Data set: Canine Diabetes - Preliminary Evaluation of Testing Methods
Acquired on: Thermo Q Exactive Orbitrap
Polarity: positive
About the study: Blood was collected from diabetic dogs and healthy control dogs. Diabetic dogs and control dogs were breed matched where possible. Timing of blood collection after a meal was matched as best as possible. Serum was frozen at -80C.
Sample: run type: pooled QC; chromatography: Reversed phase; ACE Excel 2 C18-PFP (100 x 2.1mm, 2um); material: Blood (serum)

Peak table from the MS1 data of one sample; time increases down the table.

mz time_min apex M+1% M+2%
281.1351 10.03 3.7e5 - -
89.5066 10.03 1.1e6 - -
227.1271 10.03 9.0e5 14 -
209.1163 10.03 3.4e5 12 -
187.1325 10.03 9.2e5 13 -
169.1219 10.03 6.3e5 11 -
241.1426 10.03 3.8e5 - -
265.0811 10.04 5.2e5 15 -
154.0698 10.04 5.8e5 - -
89.5066 10.04 1.3e6 - -
223.1686 10.05 2.6e5 20 -
202.1433 10.05 4.7e5 11 -
82.0221 10.06 6.0e5 - -
286.2005 10.06 3.3e5 20 -
137.0959 10.06 2.6e5 - -
158.5700 10.06 2.5e5 19 -
89.5066 10.07 1.2e6 - -
361.2000 10.07 3.3e5 23 -
333.1534 10.07 4.7e5 19 -
206.5671 10.07 3.6e5 - -
201.1117 10.07 3.3e5 - -
209.0803 10.09 3.5e5 - -
82.0221 10.09 5.8e5 - -
259.1534 10.09 3.1e5 14 -
70.0125 10.10 6.6e5 - -
191.0698 10.10 2.5e5 - -
89.5066 10.12 1.3e6 - -
82.5371 10.12 3.3e5 - -
94.0450 10.12 1.8e6 - -
300.2161 10.12 3.6e5 17 -
261.1090 10.13 5.1e5 14 -
104.0301 10.13 1.6e6 2 -
82.0221 10.13 5.9e5 - -
179.0593 10.14 1.2e6 18 -
90.5067 10.14 4.2e5 - -
158.5460 10.14 3.3e5 23 -
254.1379 10.14 8.0e5 15 -
229.1428 10.15 4.4e5 13 -
208.0388 10.16 7.1e5 - -
213.1457 10.17 6.2e5 10 -
191.1636 10.17 4.5e5 10 -
185.0229 10.17 3.8e5 - -
293.1350 10.17 3.1e5 13 -
310.2002 10.17 6.4e5 20 -
217.1429 10.17 2.6e5 - -
199.1323 10.18 3.3e5 15 -
170.5747 10.19 2.1e6 18 -
89.5066 10.19 1.1e6 - -
179.5801 10.19 7.4e5 18 -
340.1420 10.19 3.5e5 16 -
178.5608 10.19 2.8e5 17 -
278.1954 10.19 1.7e6 13 1
157.0855 10.19 1.5e6 10 -
175.0961 10.19 7.5e5 10 -
280.1424 10.19 6.4e5 33 -
82.0221 10.19 4.6e5 - -
225.1478 10.19 2.9e5 13 -
89.5066 10.22 1.3e6 - -
229.1428 10.22 6.3e5 11 -
251.1248 10.23 2.6e5 14 -
295.1508 10.25 2.6e5 20 -
308.1639 10.26 2.8e5 - -
243.1584 10.27 1.5e6 15 -
191.0880 10.27 7.1e5 20 -
283.1508 10.27 6.6e5 14 -
170.5747 10.27 3.1e5 - -
261.1689 10.27 1.1e6 17 -
332.2421 10.28 4.6e5 18 -
82.0221 10.28 5.7e5 - -
221.0914 10.29 2.5e5 12 -
89.5066 10.30 1.2e6 - -
103.0314 10.30 4.6e5 - -
90.5067 10.30 4.5e5 - -
92.5223 10.31 3.3e5 - -
82.5371 10.31 3.0e5 - -
89.5066 10.32 1.1e6 - -
271.1532 10.33 1.2e6 15 -
102.0069 10.33 2.8e5 - -
243.1584 10.34 1.2e6 13 -
261.1689 10.34 7.7e5 16 -
191.0880 10.34 6.3e5 18 -
89.5066 10.34 1.1e6 - -
283.1509 10.34 5.4e5 14 -
171.1375 10.35 1.0e6 11 -
153.1271 10.35 4.0e5 13 -
225.1479 10.35 2.7e5 16 -
305.1949 10.36 6.1e5 17 -
327.1769 10.36 5.9e5 17 -
82.0221 10.36 5.3e5 - -
256.1900 10.36 2.5e5 15 -
89.5066 10.36 1.2e6 - -
95.0438 10.36 3.0e5 - -
347.1690 10.38 1.2e6 16 -
213.5748 10.38 8.6e5 23 -
364.1955 10.38 5.8e5 19 -
215.1272 10.38 5.6e5 13 -
369.1511 10.38 4.1e5 19 -
227.0984 10.38 2.5e5 23 -
129.0908 10.38 2.8e5 - -
427.2657 10.39 2.5e5 25 -
